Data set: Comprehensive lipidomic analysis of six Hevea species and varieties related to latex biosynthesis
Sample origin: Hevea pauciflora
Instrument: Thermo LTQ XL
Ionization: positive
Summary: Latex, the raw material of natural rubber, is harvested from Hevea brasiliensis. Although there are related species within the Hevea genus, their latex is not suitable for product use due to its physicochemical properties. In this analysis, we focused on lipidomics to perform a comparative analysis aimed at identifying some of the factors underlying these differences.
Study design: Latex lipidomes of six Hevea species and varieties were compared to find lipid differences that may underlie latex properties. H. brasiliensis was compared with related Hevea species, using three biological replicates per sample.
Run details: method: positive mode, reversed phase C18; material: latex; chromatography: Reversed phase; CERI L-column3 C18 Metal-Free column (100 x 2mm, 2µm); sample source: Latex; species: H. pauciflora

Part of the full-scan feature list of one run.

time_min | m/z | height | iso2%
0.19 | 1129.9 | 5.7e3 | -
0.19 | 299.1 | 4.8e3 | -
0.35 | 221.1 | 3.3e3 | -
0.39 | 355.1 | 7.4e3 | -
0.40 | 503.1 | 2.9e3 | -
0.45 | 503.1 | 2.7e3 | -
0.49 | 341.1 | 3.6e3 | -
0.75 | 503.1 | 2.6e3 | -
0.77 | 208.3 | 1.2e3 | -
0.92 | 359.0 | 3.7e3 | -
0.92 | 1163.7 | 2.1e3 | -
1.03 | 341.1 | 3.4e3 | -
1.18 | 341.1 | 3.2e3 | -
1.19 | 499.4 | 6.3e3 | -
1.19 | 503.1 | 3.9e3 | -
1.19 | 223.1 | 1.8e3 | -
1.20 | 385.3 | 2.7e3 | -
1.20 | 629.4 | 2.4e3 | -
1.20 | 387.2 | 1.4e3 | -
1.22 | 293.1 | 5.9e3 | -
1.22 | 277.1 | 3.6e3 | -
1.28 | 643.4 | 3.4e3 | -
1.36 | 743.4 | 6.9e3 | -
1.36 | 298.2 | 4.1e3 | -
1.41 | 513.4 | 1.8e3 | -
1.50 | 997.6 | 4.4e3 | -
1.50 | 467.3 | 3.9e3 | -
1.52 | 221.1 | 3.6e3 | -
1.55 | 415.0 | 5.1e3 | -
1.55 | 503.1 | 3.4e3 | -
1.59 | 768.5 | 3.3e3 | -
1.59 | 341.1 | 3.0e3 | -
1.60 | 355.1 | 7.0e3 | -
1.69 | 1163.6 | 2.1e3 | -
1.70 | 429.1 | 4.1e3 | -
1.72 | 461.1 | 1.5e3 | -
1.74 | 299.1 | 5.0e3 | -
1.75 | 786.5 | 2.6e3 | -
1.77 | 517.3 | 2.9e3 | -
1.77 | 481.4 | 2.7e3 | -
1.77 | 219.2 | 1.7e3 | -
1.83 | 221.1 | 3.3e3 | -
1.86 | 1163.6 | 2.4e3 | -
1.87 | 223.0 | 1.8e3 | -
1.91 | 341.1 | 3.4e3 | -
2.00 | 359.0 | 4.3e3 | -
2.00 | 341.1 | 3.4e3 | -
2.03 | 221.1 | 3.5e3 | -
2.07 | 281.1 | 5.1e3 | -
2.07 | 503.1 | 2.7e3 | -
2.15 | 1146.6 | 3.1e3 | -
2.15 | 341.1 | 3.0e3 | -
2.18 | 851.5 | 4.1e3 | -
2.23 | 341.1 | 2.8e3 | -
2.29 | 355.1 | 6.8e3 | -
2.29 | 1163.6 | 2.2e3 | -
2.32 | 221.1 | 3.2e3 | -
2.34 | 415.2 | 2.2e3 | -
2.34 | 223.1 | 1.8e3 | -
2.37 | 427.1 | 2.5e3 | -
2.37 | 519.1 | 2.0e3 | -
2.38 | 503.1 | 6.3e3 | -
2.45 | 281.0 | 3.5e3 | -
2.47 | 415.2 | 3.4e3 | -
2.48 | 1129.9 | 5.3e3 | -
2.52 | 355.1 | 6.8e3 | -
2.52 | 1106.7 | 3.9e3 | -
2.54 | 617.4 | 5.3e3 | -
2.54 | 851.5 | 2.4e3 | -
2.60 | 355.1 | 7.4e3 | -
2.60 | 341.1 | 3.8e3 | -
2.61 | 618.4 | 2.4e3 | -
2.84 | 263.1 | 5.5e3 | -
2.87 | 432.2 | 5.7e3 | -
2.87 | 207.1 | 4.8e3 | -
2.93 | 1129.9 | 5.7e3 | -
2.99 | 359.0 | 3.7e3 | -
3.00 | 341.1 | 3.5e3 | -
3.03 | 429.1 | 4.3e3 | -
3.15 | 281.1 | 3.7e3 | -
3.15 | 341.1 | 3.7e3 | -
3.15 | 1303.2 | 2.0e3 | -
3.15 | 430.9 | 1.5e3 | -
3.21 | 438.2 | 5.1e3 | -
3.24 | 416.2 | 4.6e3 | -
3.34 | 209.2 | 1.5e3 | -
3.37 | 416.2 | 5.0e3 | -
3.47 | 1146.6 | 3.4e3 | -
3.53 | 416.2 | 5.2e3 | -
3.53 | 453.1 | 3.4e3 | -
3.58 | 221.1 | 5.2e3 | -
3.60 | 1106.6 | 3.9e3 | -
3.63 | 453.2 | 2.7e3 | -
3.65 | 299.1 | 4.8e3 | -
3.83 | 503.1 | 2.1e3 | -
3.85 | 341.1 | 3.7e3 | -
3.86 | 503.1 | 3.7e3 | -
3.99 | 221.1 | 4.2e3 | -
4.00 | 1163.6 | 2.0e3 | -
4.10 | 359.0 | 3.8e3 | -
4.11 | 401.1 | 1.8e3 | -
4.17 | 415.0 | 5.6e3 | -
4.21 | 341.1 | 3.1e3 | -
4.23 | 221.1 | 4.1e3 | -
4.24 | 415.0 | 6.1e3 | -
4.28 | 341.1 | 3.4e3 | -
4.33 | 359.0 | 3.3e3 | -
4.33 | 503.1 | 3.2e3 | -
4.42 | 1129.9 | 5.9e3 | -
4.43 | 341.1 | 2.7e3 | -
4.43 | 223.0 | 2.1e3 | -
4.51 | 221.1 | 4.0e3 | -
4.56 | 341.1 | 3.2e3 | -
4.61 | 299.1 | 5.5e3 | -
4.61 | 359.0 | 3.3e3 | -
4.67 | 341.1 | 4.1e3 | -
4.77 | 415.0 | 5.1e3 | -
4.77 | 215.6 | 1.2e3 | -
4.81 | 429.1 | 4.7e3 | -
4.85 | 503.1 | 3.0e3 | -
4.87 | 1106.7 | 3.9e3 | -
5.03 | 223.7 | 1.3e3 | -
5.06 | 503.1 | 3.8e3 | -
5.08 | 341.1 | 3.4e3 | -
5.14 | 219.2 | 2.1e3 | -
5.16 | 221.1 | 4.6e3 | -
5.22 | 1146.6 | 3.0e3 | -
5.22 | 1303.3 | 1.8e3 | -
5.23 | 359.0 | 3.6e3 | -
5.28 | 341.1 | 3.3e3 | -
5.36 | 299.1 | 4.8e3 | -
5.39 | 503.1 | 2.7e3 | -
5.42 | 219.2 | 2.1e3 | -
5.44 | 1163.6 | 1.9e3 | -
5.45 | 503.1 | 4.0e3 | -
5.56 | 503.1 | 3.7e3 | -
5.56 | 322.1 | 1.8e3 | -
5.57 | 415.0 | 6.0e3 | -
5.57 | 341.1 | 3.6e3 | -
5.58 | 359.0 | 3.9e3 | -
5.60 | 429.1 | 4.5e3 | -
5.61 | 503.1 | 3.5e3 | -
5.72 | 221.1 | 3.2e3 | -
5.85 | 1303.3 | 1.9e3 | -
5.86 | 503.1 | 3.6e3 | -
5.88 | 341.1 | 4.4e3 | -
5.93 | 341.1 | 3.8e3 | -
5.94 | 223.1 | 2.7e3 | -
6.02 | 281.1 | 2.1e3 | -
6.03 | 341.1 | 2.5e3 | -
6.17 | 221.1 | 4.2e3 | -
6.17 | 429.1 | 4.1e3 | -
6.20 | 503.1 | 5.0e3 | -
6.20 | 281.1 | 2.7e3 | -
6.20 | 1146.6 | 2.7e3 | -
6.22 | 359.0 | 3.4e3 | -
6.23 | 281.1 | 4.6e3 | -
6.28 | 281.1 | 4.3e3 | -
6.32 | 1146.6 | 2.7e3 | -
6.34 | 223.1 | 2.4e3 | -
6.35 | 215.2 | 1.4e3 | -
6.37 | 503.1 | 4.2e3 | -
6.39 | 341.1 | 3.9e3 | -
6.41 | 415.0 | 6.7e3 | -
6.42 | 503.1 | 4.8e3 | -
6.42 | 299.1 | 4.8e3 | -
6.43 | 219.2 | 1.9e3 | -
6.56 | 211.5 | 1.6e3 | -
6.57 | 341.1 | 3.8e3 | -
6.61 | 504.1 | 1.7e3 | -
6.65 | 595.2 | 1.8e3 | -
6.71 | 341.1 | 2.9e3 | -
6.74 | 503.1 | 5.7e3 | -
6.74 | 341.1 | 3.6e3 | -
6.77 | 519.1 | 2.3e3 | -
6.79 | 1129.9 | 5.8e3 | -
6.82 | 219.2 | 2.1e3 | -
6.86 | 341.1 | 3.7e3 | -
6.95 | 341.1 | 4.2e3 | -
6.98 | 1129.9 | 5.6e3 | -
6.98 | 359.0 | 4.2e3 | -
6.99 | 429.1 | 4.2e3 | -
7.01 | 216.6 | 1.4e3 | -
7.03 | 1146.6 | 2.6e3 | -
7.03 | 595.2 | 2.2e3 | -
7.06 | 341.1 | 2.7e3 | -
7.07 | 519.1 | 2.9e3 | -
7.11 | 299.1 | 5.4e3 | -
7.13 | 503.1 | 6.7e3 | -
7.14 | 223.1 | 3.0e3 | -
7.14 | 225.0 | 1.7e3 | -
7.17 | 239.1 | 1.5e3 | -
7.18 | 503.1 | 5.3e3 | -
7.31 | 503.1 | 7.0e3 | -
7.35 | 341.1 | 3.7e3 | -
7.36 | 415.0 | 6.1e3 | -
7.39 | 341.1 | 3.6e3 | -
7.44 | 583.2 | 4.0e3 | -
7.51 | 504.1 | 3.5e3 | -
7.51 | 281.2 | 2.0e3 | -
